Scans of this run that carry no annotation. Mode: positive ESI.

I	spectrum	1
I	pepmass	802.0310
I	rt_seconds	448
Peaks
104.1076: 100
105.1071: 7
184.0738: 12
339.2917: 6
485.2627: 51
486.2722: 6
504.3467: 16
522.3599: 6
544.3329: 31
545.3402: 8
END

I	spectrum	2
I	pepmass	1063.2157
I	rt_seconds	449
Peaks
104.1077: 35
485.2626: 44
486.2688: 7
544.3375: 100
545.3418: 17
END

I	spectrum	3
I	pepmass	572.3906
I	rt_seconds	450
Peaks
104.1093: 8
105.0471: 4
184.0434: 8
184.0753: 100
185.0784: 14
186.0799: 5
187.0119: 5
303.1400: 4
327.2907: 9
428.0020: 5
END

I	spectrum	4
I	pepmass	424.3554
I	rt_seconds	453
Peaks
85.0296: 100
95.0880: 13
97.1030: 15
109.1042: 20
112.9981: 24
135.1179: 12
144.1026: 38
145.1055: 11
169.0289: 15
311.2630: 25
END

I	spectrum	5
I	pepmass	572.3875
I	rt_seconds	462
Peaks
104.1075: 17
124.9981: 3
184.0740: 100
185.0742: 5
END

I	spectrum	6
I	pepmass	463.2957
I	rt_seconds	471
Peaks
95.0851: 17
98.9847: 10
127.0144: 11
133.1017: 8
155.0098: 11
175.1467: 8
183.0441: 18
263.2370: 7
337.2755: 100
338.2791: 29
END

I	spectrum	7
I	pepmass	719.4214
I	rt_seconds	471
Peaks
104.1064: 36
129.0737: 23
249.1074: 31
259.2089: 25
281.1852: 27
441.1736: 97
442.1728: 23
491.2657: 19
519.2946: 68
717.3813: 100
END

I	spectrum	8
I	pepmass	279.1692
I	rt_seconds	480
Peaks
121.0283: 12
149.0247: 100
150.0309: 11
172.9549: 3
201.9265: 3
203.9418: 4
210.9206: 4
218.9991: 6
END

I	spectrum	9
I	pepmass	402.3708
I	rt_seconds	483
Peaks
115.9630: 25
116.9733: 13
117.9604: 22
133.9742: 40
149.9856: 12
283.2623: 100
284.2648: 34
311.9464: 10
339.2232: 10
371.9640: 13
END

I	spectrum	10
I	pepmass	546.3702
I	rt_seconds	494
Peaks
104.1086: 13
125.0003: 6
146.9827: 100
164.9965: 7
184.0740: 13
285.2811: 6
341.3053: 92
342.3104: 28
487.2794: 43
488.2746: 15
END

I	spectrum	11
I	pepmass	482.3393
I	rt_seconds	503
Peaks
123.1167: 5
137.1301: 3
155.0107: 6
173.0213: 5
267.2680: 3
310.3112: 20
311.3152: 6
341.3063: 100
342.3075: 23
343.3112: 6
END

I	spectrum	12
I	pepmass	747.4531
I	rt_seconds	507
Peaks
109.1000: 17
167.0456: 16
173.1355: 16
184.0714: 15
464.0555: 17
469.2058: 100
519.2958: 90
520.2886: 25
582.4036: 19
705.9921: 19
END

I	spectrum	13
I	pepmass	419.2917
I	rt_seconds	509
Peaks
165.0823: 53
184.0741: 67
294.1372: 100
321.2021: 51
337.2114: 53
339.2281: 63
377.1879: 52
END

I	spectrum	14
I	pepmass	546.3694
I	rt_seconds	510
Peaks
104.1080: 32
146.9824: 22
184.0755: 6
341.3051: 20
342.3098: 5
487.2786: 100
488.2848: 24
489.2877: 5
506.3610: 4
END

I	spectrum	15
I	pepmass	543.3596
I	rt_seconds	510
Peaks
104.1077: 48
105.1109: 5
146.9819: 12
184.0737: 8
216.9803: 7
341.3057: 23
487.2794: 100
488.2782: 8
506.3616: 13
507.3690: 6
END

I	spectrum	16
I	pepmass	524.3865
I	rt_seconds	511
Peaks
104.1077: 16
125.0006: 5
184.0743: 100
185.0778: 6
341.3052: 4
506.3596: 3
END

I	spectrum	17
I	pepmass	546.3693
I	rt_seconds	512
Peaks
86.0962: 3
104.1078: 38
146.9822: 20
341.3045: 22
342.3091: 5
487.2792: 100
488.2834: 28
489.2854: 5
506.3610: 4
507.3620: 3
END

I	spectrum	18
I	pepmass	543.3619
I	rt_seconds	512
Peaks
86.0968: 6
104.1077: 51
146.9834: 18
184.0737: 7
216.9784: 8
240.0994: 4
341.3053: 27
487.2788: 100
488.2795: 6
506.3604: 13
END

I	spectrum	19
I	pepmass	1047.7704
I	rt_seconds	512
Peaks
104.1077: 12
184.0745: 27
506.3606: 4
524.3701: 100
525.3735: 25
526.3757: 4
END

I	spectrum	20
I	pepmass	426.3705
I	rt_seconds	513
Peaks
85.0292: 100
109.1046: 10
123.1175: 11
135.1181: 13
144.1036: 29
184.0717: 12
247.2362: 11
265.2523: 14
324.3262: 21
367.2889: 17
END

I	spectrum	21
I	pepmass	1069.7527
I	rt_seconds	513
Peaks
86.0952: 5
104.1071: 43
105.1114: 3
184.0773: 4
487.2802: 33
488.2913: 6
524.3790: 9
546.3553: 100
547.3555: 27
END

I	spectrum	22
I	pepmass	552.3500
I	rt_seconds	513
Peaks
104.1076: 16
163.0144: 6
184.0745: 100
214.9379: 6
240.1013: 6
258.0024: 6
314.0315: 7
506.3564: 14
522.2629: 6
524.3705: 8
END

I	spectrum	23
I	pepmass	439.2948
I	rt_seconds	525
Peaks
98.9849: 52
127.0162: 15
155.0125: 77
156.0142: 8
183.0428: 62
201.0485: 6
313.2712: 100
314.2760: 12
317.1806: 11
335.1949: 13
END

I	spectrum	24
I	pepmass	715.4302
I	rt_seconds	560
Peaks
91.0544: 29
175.1597: 18
249.0678: 19
323.2020: 20
465.1995: 32
491.2640: 100
492.2717: 28
565.2418: 20
END

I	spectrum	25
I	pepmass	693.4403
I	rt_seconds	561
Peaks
121.1023: 19
147.1171: 37
161.1341: 18
207.1391: 44
281.1745: 63
307.2253: 100
308.2303: 19
513.3591: 96
514.3542: 27
691.4010: 21
END

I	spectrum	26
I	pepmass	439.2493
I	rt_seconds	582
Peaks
172.9480: 4
281.1405: 5
319.1951: 29
320.2028: 7
337.2055: 100
338.2131: 22
339.2076: 4
355.2049: 5
356.2239: 4
393.2203: 4
END

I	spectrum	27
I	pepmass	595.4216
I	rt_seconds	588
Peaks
317.1791: 100
318.1828: 20
319.1798: 3
335.1897: 87
336.1924: 18
358.2087: 4
END

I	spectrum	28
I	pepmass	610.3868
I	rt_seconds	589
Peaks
295.1024: 9
330.1258: 21
332.1492: 40
333.1514: 100
334.1504: 31
547.2401: 10
579.2629: 15
580.2589: 9
607.2575: 33
608.2553: 35
END

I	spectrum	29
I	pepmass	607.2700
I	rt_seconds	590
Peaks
331.1595: 38
332.1531: 33
333.1525: 52
474.1907: 25
519.2363: 47
547.2382: 77
548.2288: 44
549.2501: 27
579.2605: 100
580.2632: 38
END

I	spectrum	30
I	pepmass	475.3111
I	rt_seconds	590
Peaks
251.0480: 100
252.0480: 8
307.1099: 69
308.1113: 13
317.1877: 5
335.1875: 6
363.1709: 23
364.1793: 12
400.7887: 4
420.2402: 3
END

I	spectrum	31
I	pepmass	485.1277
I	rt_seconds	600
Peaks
225.0457: 100
225.0691: 88
283.0470: 54
301.0602: 75
302.0536: 76
END

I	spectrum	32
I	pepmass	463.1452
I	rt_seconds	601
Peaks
223.0637: 48
224.0621: 12
225.0446: 100
226.0463: 18
281.0527: 14
283.0330: 11
285.0103: 17
299.0630: 91
300.0635: 28
301.0634: 14
END

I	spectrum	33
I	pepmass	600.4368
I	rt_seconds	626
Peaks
145.1026: 39
157.1021: 69
165.0927: 50
175.1126: 36
185.1315: 34
203.1439: 57
221.1552: 100
233.1547: 52
303.1960: 51
352.2384: 64
END

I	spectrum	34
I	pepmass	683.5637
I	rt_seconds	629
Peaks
223.0554: 4
353.2660: 100
354.2663: 12
355.2744: 7
508.4613: 3
508.5097: 21
509.5128: 9
573.4951: 5
END

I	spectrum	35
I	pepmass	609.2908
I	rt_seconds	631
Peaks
485.2361: 44
505.2150: 28
531.2245: 80
532.2505: 60
549.2516: 47
550.2562: 67
559.2372: 51
563.2708: 28
591.2607: 100
592.2648: 76
END

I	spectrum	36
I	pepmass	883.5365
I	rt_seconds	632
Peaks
145.1055: 31
503.3244: 34
627.2669: 100
628.2614: 51
659.3712: 33
END

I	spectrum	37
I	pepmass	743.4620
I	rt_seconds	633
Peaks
247.1318: 56
279.0764: 20
335.2586: 21
472.0809: 25
519.2881: 100
520.3028: 21
END

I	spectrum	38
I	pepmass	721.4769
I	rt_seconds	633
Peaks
93.0711: 11
147.1169: 25
171.1164: 26
207.1389: 47
281.1767: 67
282.1771: 12
335.2599: 100
336.2657: 12
541.3890: 90
542.3839: 22
END

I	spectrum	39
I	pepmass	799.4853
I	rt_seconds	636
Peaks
121.1004: 10
157.0103: 9
184.0704: 16
331.1924: 15
491.2664: 100
492.2538: 21
549.2631: 30
END

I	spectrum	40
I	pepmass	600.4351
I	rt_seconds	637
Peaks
133.1028: 58
145.1023: 79
157.1021: 93
165.0921: 58
171.1174: 69
183.1181: 64
185.1329: 70
197.1328: 71
221.1544: 100
233.1552: 71
END

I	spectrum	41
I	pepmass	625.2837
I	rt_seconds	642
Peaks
393.9720: 4
415.9713: 3
455.9912: 3
475.9945: 4
477.9903: 7
540.0077: 16
541.0065: 4
558.0172: 5
622.0291: 100
623.0323: 30
END

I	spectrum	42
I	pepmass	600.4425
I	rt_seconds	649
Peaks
145.1027: 9
157.1026: 9
171.1174: 8
203.1442: 10
221.1539: 19
303.1985: 9
319.1953: 20
337.2063: 100
338.2101: 23
355.2185: 10
END

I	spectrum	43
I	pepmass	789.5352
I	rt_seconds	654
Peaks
93.0724: 7
117.0730: 5
184.0746: 100
185.0757: 9
219.1774: 8
261.2202: 5
275.2015: 10
335.2579: 14
349.2337: 8
610.4425: 4
END

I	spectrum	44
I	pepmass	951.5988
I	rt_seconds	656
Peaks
119.0849: 8
175.1469: 8
219.1752: 58
275.2003: 28
335.2565: 100
336.2592: 26
349.2363: 22
350.2390: 12
609.4531: 60
610.4576: 23
END

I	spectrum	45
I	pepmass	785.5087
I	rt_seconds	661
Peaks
184.0737: 100
185.0812: 7
491.2579: 12
492.2609: 6
535.3008: 4
END

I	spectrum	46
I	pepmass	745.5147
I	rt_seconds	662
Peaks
133.1028: 21
147.1168: 44
161.1345: 29
241.1953: 34
259.2061: 75
307.2276: 90
308.2281: 27
333.2410: 54
583.4327: 100
584.4395: 25
END

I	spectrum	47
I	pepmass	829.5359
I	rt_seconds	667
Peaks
145.1033: 27
184.0725: 34
333.2137: 29
519.2921: 47
520.2975: 43
551.2838: 100
566.5629: 64
567.5582: 42
END

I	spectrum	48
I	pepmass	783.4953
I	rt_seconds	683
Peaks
86.0980: 3
184.0756: 100
185.0758: 7
315.1821: 4
491.2661: 11
507.2574: 8
508.2265: 3
519.2922: 5
533.2703: 5
END

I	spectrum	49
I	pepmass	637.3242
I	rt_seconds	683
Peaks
147.1154: 13
239.0478: 17
337.0249: 58
393.0851: 50
394.0908: 14
525.1772: 41
526.1805: 17
552.2720: 25
581.2429: 100
582.2402: 50
END

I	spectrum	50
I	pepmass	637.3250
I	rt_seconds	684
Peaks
147.1178: 15
239.0482: 12
337.0239: 59
393.0853: 41
394.0869: 8
469.1108: 10
525.1776: 48
526.1837: 10
581.2419: 100
582.2462: 30
END

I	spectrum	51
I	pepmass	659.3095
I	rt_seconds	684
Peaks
136.0628: 100
END

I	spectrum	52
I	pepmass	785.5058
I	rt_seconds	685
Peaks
184.0745: 100
185.0777: 8
315.1954: 6
491.2590: 18
492.2680: 3
507.2546: 8
508.2514: 3
519.3052: 4
533.2747: 7
783.4675: 44
END

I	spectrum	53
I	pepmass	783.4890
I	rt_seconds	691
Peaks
184.0746: 100
185.0776: 10
313.2747: 3
491.2625: 8
519.2914: 3
597.4883: 5
END

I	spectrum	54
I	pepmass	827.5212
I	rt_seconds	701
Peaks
203.0677: 17
305.9828: 34
331.1868: 19
519.2955: 100
520.3011: 16
521.2969: 14
549.2632: 42
566.5626: 25
825.4592: 16
END

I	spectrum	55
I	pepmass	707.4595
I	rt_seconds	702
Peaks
97.1024: 3
149.1313: 3
184.0750: 100
185.0771: 10
193.1221: 7
211.1336: 11
335.2564: 8
534.5044: 4
545.3813: 5
595.4725: 4
END

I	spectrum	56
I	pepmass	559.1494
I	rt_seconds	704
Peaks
167.0541: 48
225.0438: 83
226.0451: 50
227.0387: 90
286.0115: 48
287.0104: 46
300.0625: 45
301.0630: 100
305.0178: 47
357.0659: 76
END

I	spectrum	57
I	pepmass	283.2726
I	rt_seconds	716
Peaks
93.0727: 72
95.0862: 68
102.0908: 73
107.0882: 100
111.0826: 65
115.9675: 76
121.1011: 99
135.1181: 67
228.8974: 87
233.8968: 81
END

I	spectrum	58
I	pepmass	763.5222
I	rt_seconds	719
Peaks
123.0827: 4
184.0746: 100
185.0776: 21
185.1302: 5
186.0779: 14
277.2140: 10
307.2278: 26
351.2562: 5
583.4359: 6
760.5775: 5
END

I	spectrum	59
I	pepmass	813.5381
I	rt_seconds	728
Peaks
87.1034: 8
125.0048: 9
184.0747: 100
185.0776: 10
241.1060: 6
243.0781: 6
519.2906: 33
520.2821: 10
535.2839: 19
END

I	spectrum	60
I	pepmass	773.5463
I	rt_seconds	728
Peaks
147.1179: 31
159.1161: 27
175.1481: 27
241.1951: 30
259.2054: 95
261.2212: 24
333.2413: 74
335.2580: 96
611.4644: 100
612.4725: 51
END

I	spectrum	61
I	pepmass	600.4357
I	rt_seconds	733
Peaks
145.1031: 21
157.1042: 15
163.1138: 15
165.0922: 53
203.1448: 36
221.1550: 100
287.2031: 17
340.2398: 31
352.2383: 21
440.2892: 19
END

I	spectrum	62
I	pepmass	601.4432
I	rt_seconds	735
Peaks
145.1009: 18
147.0807: 13
165.0919: 60
203.1438: 33
221.1548: 100
222.1579: 19
247.1698: 13
287.2018: 13
340.2390: 25
440.2908: 14
END

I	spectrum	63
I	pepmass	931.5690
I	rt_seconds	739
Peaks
184.0724: 23
316.1488: 17
347.0899: 17
597.4163: 27
632.3239: 16
653.3127: 100
654.3268: 37
681.3446: 88
682.3605: 18
770.5026: 18
END

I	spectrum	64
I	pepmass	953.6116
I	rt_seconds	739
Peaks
184.0738: 61
259.2042: 73
313.2670: 57
314.2732: 100
597.4087: 59
598.4119: 60
697.3317: 93
END

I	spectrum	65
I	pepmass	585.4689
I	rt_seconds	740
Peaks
93.0716: 68
107.0877: 91
109.1025: 67
121.1021: 99
133.1029: 67
145.1018: 78
147.1202: 100
159.1164: 63
307.2263: 93
558.0118: 77
END

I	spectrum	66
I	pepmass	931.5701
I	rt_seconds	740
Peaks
307.2289: 9
347.0960: 17
519.2965: 10
653.3160: 100
654.3116: 42
681.3427: 53
682.3375: 14
682.3685: 14
769.4841: 14
770.4966: 8
END

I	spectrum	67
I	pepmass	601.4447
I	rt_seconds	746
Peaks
107.0850: 17
145.1015: 18
157.1029: 27
159.1173: 20
165.0916: 70
181.1247: 20
189.1308: 17
203.1466: 31
207.1367: 17
221.1552: 100
END

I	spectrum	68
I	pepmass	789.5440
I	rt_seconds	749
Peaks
184.0744: 100
185.0774: 10
219.1753: 29
220.1781: 6
275.2020: 17
335.2595: 36
336.2627: 8
349.2324: 7
609.4554: 14
610.4592: 8
END

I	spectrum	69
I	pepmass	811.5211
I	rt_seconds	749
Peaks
184.0748: 100
185.0790: 7
275.2086: 4
315.1954: 6
519.2891: 20
520.2947: 6
533.2693: 15
649.4320: 3
808.5299: 6
808.5717: 3
END

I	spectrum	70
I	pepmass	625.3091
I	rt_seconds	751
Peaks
393.9700: 4
455.9870: 4
475.9927: 4
477.9896: 7
540.0049: 16
541.0093: 4
545.2555: 5
558.0140: 5
622.0291: 100
623.0308: 32
END

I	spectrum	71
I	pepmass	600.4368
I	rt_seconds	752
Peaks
119.0877: 14
163.1092: 15
165.0906: 68
181.1232: 18
189.1265: 16
207.1375: 12
221.1541: 100
222.1529: 16
247.1716: 15
287.2016: 13
END

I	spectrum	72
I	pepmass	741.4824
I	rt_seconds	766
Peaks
101.0292: 17
184.0723: 27
243.0837: 13
307.2208: 21
491.2620: 100
492.2641: 31
573.4821: 18
629.4252: 17
629.4529: 21
630.4376: 15
END

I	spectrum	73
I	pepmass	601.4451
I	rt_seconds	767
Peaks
145.1009: 17
159.1191: 16
165.0916: 41
185.1320: 18
197.1332: 16
203.1438: 23
221.1529: 100
247.1696: 14
299.1988: 16
340.2342: 19
END

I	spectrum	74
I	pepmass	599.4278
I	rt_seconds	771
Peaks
119.0861: 20
151.0779: 20
160.0911: 31
165.0923: 63
171.1154: 24
181.1229: 22
203.1447: 41
221.1544: 100
223.1467: 19
299.2033: 24
END

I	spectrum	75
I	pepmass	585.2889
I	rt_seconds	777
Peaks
107.0873: 9
183.1195: 5
197.1288: 7
286.1351: 7
299.1403: 100
300.1408: 22
393.9785: 6
475.9871: 8
558.0206: 28
559.0138: 6
END

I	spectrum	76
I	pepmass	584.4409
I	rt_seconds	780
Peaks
145.1029: 14
157.0996: 22
159.1171: 27
165.0918: 17
211.1474: 15
221.1551: 19
299.1398: 100
300.1453: 24
352.2385: 16
558.0156: 18
END

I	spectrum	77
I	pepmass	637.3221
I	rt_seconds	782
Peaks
473.2409: 11
559.2711: 100
560.2795: 34
561.2780: 11
578.2935: 7
587.2643: 26
588.2651: 10
619.2383: 10
619.2932: 54
620.2967: 20
END

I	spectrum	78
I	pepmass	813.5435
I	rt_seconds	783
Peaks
184.0748: 100
185.0772: 17
243.0945: 6
519.2529: 9
519.3056: 6
520.2865: 11
521.2938: 6
535.2914: 12
536.2850: 7
552.5438: 8
END

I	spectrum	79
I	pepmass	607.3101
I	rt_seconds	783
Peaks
184.8890: 6
277.2192: 8
447.2215: 8
459.2192: 9
495.4271: 6
505.2308: 8
515.2527: 7
519.2806: 6
547.2737: 100
548.2794: 33
END

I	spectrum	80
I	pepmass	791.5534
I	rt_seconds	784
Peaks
131.0858: 7
145.0982: 8
175.1420: 7
177.1246: 9
184.0751: 100
277.2184: 18
333.2483: 10
335.2589: 48
336.2586: 26
351.2510: 27
END

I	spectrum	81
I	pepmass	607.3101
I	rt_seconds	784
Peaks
447.2162: 6
459.2164: 7
460.2275: 12
461.2308: 12
462.2357: 5
505.2225: 5
547.2706: 100
548.2737: 42
549.2680: 8
575.2646: 4
END

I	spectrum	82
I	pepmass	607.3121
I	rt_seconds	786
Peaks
459.2179: 6
460.2242: 10
461.2311: 13
505.2241: 6
547.2694: 100
548.2725: 33
549.2754: 7
575.2636: 5
578.2524: 5
579.2940: 6
END

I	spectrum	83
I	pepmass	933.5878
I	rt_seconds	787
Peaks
179.1437: 32
277.2116: 54
313.2735: 100
351.2563: 50
589.4853: 59
590.4840: 84
629.2732: 38
655.3275: 84
681.3459: 47
682.3497: 37
END

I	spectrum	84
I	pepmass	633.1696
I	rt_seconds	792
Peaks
147.1149: 100
223.0650: 85
225.0388: 64
299.0515: 66
300.0585: 93
355.0753: 71
356.0660: 90
357.0692: 93
361.0302: 68
545.2545: 89
END

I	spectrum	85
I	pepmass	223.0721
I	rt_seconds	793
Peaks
114.9481: 43
132.9603: 50
155.9688: 36
169.0320: 61
191.0019: 56
194.9993: 27
207.0342: 100
208.0329: 35
209.0128: 66
210.0099: 55
END

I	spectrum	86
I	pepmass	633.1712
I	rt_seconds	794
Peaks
223.0639: 55
225.0442: 85
285.0084: 64
299.0650: 43
300.0615: 57
301.0585: 47
355.0688: 54
356.0721: 51
357.0695: 100
358.0704: 48
END

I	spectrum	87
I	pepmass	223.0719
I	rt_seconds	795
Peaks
96.9337: 17
119.9513: 20
133.9647: 17
137.9686: 15
169.0359: 50
177.9591: 22
191.0034: 58
207.0315: 61
209.0117: 100
214.9874: 20
END

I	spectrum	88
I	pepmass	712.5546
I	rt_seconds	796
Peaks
113.0017: 10
169.0301: 9
248.2397: 19
260.2382: 100
261.2447: 17
263.2404: 12
278.2484: 18
502.4736: 10
599.5040: 34
600.5114: 19
END

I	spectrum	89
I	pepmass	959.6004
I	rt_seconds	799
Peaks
162.9069: 29
198.9716: 34
347.0942: 29
681.3193: 100
682.3493: 63
END

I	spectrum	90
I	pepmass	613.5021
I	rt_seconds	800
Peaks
121.1013: 34
135.1184: 44
145.1014: 38
147.1214: 36
173.1329: 43
259.2070: 67
261.2218: 67
335.2583: 100
337.2759: 42
595.4666: 42
END

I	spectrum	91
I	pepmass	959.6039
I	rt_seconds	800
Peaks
149.1347: 7
335.2596: 10
336.2654: 5
347.0999: 8
365.1073: 5
681.3475: 100
682.3517: 30
683.3592: 8
797.5184: 13
798.5176: 7
END

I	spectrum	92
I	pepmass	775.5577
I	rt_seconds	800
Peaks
95.0855: 10
173.1354: 9
184.0725: 12
259.2065: 10
261.2208: 19
333.2381: 9
335.2583: 100
336.2623: 23
387.2547: 12
613.4904: 12
END

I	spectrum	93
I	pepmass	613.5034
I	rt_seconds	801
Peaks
109.1018: 35
121.1015: 34
133.1005: 41
135.1174: 39
147.1170: 46
259.2066: 44
261.2209: 79
335.2585: 100
337.2731: 52
595.4699: 45
END

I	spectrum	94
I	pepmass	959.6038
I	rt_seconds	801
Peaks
335.2594: 10
336.2582: 6
519.2932: 9
681.3469: 100
682.3488: 34
683.3616: 7
797.5156: 13
END

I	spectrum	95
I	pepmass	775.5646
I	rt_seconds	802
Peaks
135.1174: 9
145.1019: 8
147.1153: 10
159.1178: 13
259.2059: 12
261.2212: 23
335.2588: 100
336.2620: 26
369.2437: 10
613.4824: 16
END

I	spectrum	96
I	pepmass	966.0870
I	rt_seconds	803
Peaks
261.2245: 21
335.1500: 39
335.2575: 100
497.3188: 29
659.3649: 18
831.4485: 31
832.4652: 17
833.4443: 21
962.5893: 36
963.5970: 17
END

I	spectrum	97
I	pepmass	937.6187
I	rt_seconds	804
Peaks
123.1183: 7
241.1935: 7
259.2085: 10
261.2227: 21
335.2608: 100
336.2633: 18
337.2675: 10
369.2463: 8
479.3002: 7
613.4796: 9
END

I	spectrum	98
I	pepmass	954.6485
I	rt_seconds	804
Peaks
243.2122: 7
259.2056: 9
261.2201: 20
335.2177: 8
335.2588: 100
336.2651: 22
337.2711: 11
595.4705: 11
613.4885: 13
614.4818: 9
END

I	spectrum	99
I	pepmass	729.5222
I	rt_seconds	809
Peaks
105.0686: 6
184.0751: 100
185.0749: 7
262.2628: 7
280.2684: 13
307.2386: 7
308.2291: 6
552.4999: 11
599.5121: 7
600.4991: 6
END

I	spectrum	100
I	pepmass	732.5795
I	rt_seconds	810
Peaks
184.0757: 100
185.0771: 9
262.2533: 18
280.2637: 35
298.2716: 15
534.4870: 10
552.4991: 17
553.5024: 9
570.5043: 9
621.4836: 15
END

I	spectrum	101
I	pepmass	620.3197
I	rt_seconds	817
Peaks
393.9724: 22
415.9729: 15
455.9874: 19
475.9931: 22
477.9895: 40
540.0069: 100
558.0174: 32
561.2860: 100
562.2888: 37
593.2762: 14
END

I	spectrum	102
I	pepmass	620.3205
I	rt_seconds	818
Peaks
393.9718: 14
415.9738: 11
455.9880: 12
475.9924: 12
477.9891: 26
540.0057: 68
558.0164: 22
561.2859: 100
562.2891: 35
593.2780: 14
END

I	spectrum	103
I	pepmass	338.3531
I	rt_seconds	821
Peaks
95.0841: 61
97.1010: 58
100.0759: 69
107.0868: 100
109.1023: 57
111.0804: 62
114.0933: 55
121.1011: 68
135.1175: 91
149.1329: 78
END

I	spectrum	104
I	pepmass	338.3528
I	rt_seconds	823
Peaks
95.0855: 66
97.0666: 57
97.1016: 67
100.0762: 71
107.0855: 81
111.0803: 68
114.0913: 57
121.1021: 95
135.1180: 100
149.1335: 51
END

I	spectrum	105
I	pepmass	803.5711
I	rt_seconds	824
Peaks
184.0733: 100
185.0782: 6
189.0203: 3
301.1422: 8
413.2654: 90
414.2689: 25
415.2677: 4
END

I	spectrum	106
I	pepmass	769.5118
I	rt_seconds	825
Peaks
184.0749: 16
243.0823: 6
307.2252: 8
335.2610: 7
336.2617: 7
491.2623: 100
492.2683: 26
493.2613: 8
519.2922: 47
520.2964: 13
END

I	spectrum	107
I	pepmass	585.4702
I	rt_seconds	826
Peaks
119.0864: 62
121.1017: 62
147.1177: 93
149.1325: 85
161.1332: 60
173.1339: 69
233.1906: 64
307.2259: 95
335.2548: 93
567.4366: 100
END

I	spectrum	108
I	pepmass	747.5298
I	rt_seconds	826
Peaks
133.1016: 18
135.1182: 21
184.0750: 28
215.1794: 19
233.1910: 22
261.2235: 20
307.2274: 100
335.2575: 65
336.2637: 17
585.4565: 27
END

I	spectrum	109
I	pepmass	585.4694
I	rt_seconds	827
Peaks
121.1016: 89
133.1022: 99
135.1173: 93
147.1185: 84
149.1331: 77
159.1173: 78
307.2256: 93
335.2570: 87
493.4018: 72
567.4396: 100
END

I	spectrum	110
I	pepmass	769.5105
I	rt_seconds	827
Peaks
127.0406: 4
243.0842: 4
307.2263: 8
335.2557: 6
469.2819: 4
491.2599: 100
492.2630: 30
493.2674: 5
519.2919: 53
520.2955: 15
END

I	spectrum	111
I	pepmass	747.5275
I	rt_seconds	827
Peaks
121.1021: 17
135.1179: 14
147.1187: 16
215.1805: 15
261.2232: 21
307.2265: 100
308.2287: 24
335.2569: 66
336.2599: 16
585.4510: 20
END

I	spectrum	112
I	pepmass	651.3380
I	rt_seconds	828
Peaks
459.2115: 8
549.2839: 8
559.2698: 100
560.2723: 29
561.2754: 9
587.2631: 23
588.2657: 6
619.2911: 61
620.2960: 26
621.2983: 7
END

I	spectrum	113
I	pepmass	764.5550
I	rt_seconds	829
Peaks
121.1024: 19
135.1178: 16
184.0745: 27
215.1804: 16
233.1943: 14
261.2224: 14
307.2263: 100
308.2307: 19
335.2582: 77
336.2610: 20
END

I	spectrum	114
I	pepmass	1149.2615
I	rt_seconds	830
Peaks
307.2284: 46
335.1481: 27
337.1431: 15
469.2792: 100
470.2812: 32
497.3067: 26
803.4139: 27
804.4271: 15
805.4198: 14
806.4323: 15
END

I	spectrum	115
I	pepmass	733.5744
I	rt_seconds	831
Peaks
123.0441: 9
133.1019: 11
134.9808: 23
147.1223: 10
152.9921: 9
184.0727: 100
313.2681: 9
341.2456: 10
414.2987: 12
621.4708: 12
END

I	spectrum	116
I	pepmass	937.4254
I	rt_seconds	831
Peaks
465.2349: 5
491.2594: 15
519.2821: 5
769.4849: 100
770.4240: 8
770.4867: 58
771.4787: 15
935.1702: 7
935.5655: 40
END

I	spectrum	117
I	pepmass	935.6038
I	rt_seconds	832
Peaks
148.9988: 10
305.9767: 25
385.2053: 10
657.3527: 26
682.3660: 17
769.4856: 100
770.4823: 37
933.1962: 15
END

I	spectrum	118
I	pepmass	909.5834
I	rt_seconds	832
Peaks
305.9781: 40
313.2728: 25
653.3109: 100
654.3102: 27
659.3740: 47
747.4974: 46
769.4943: 85
770.4858: 83
771.4906: 22
END

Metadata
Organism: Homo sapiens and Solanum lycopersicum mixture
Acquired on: maXis
Preparation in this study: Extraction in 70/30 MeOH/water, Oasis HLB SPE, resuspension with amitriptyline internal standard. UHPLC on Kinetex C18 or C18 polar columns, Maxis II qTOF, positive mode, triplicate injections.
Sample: extract: 70/30 methanol/water, SPE Oasis HLB; material: mixture of human serum (NIST SRM 1950), human fecal extracts and tomato seedling extract; serum percent: 75
Data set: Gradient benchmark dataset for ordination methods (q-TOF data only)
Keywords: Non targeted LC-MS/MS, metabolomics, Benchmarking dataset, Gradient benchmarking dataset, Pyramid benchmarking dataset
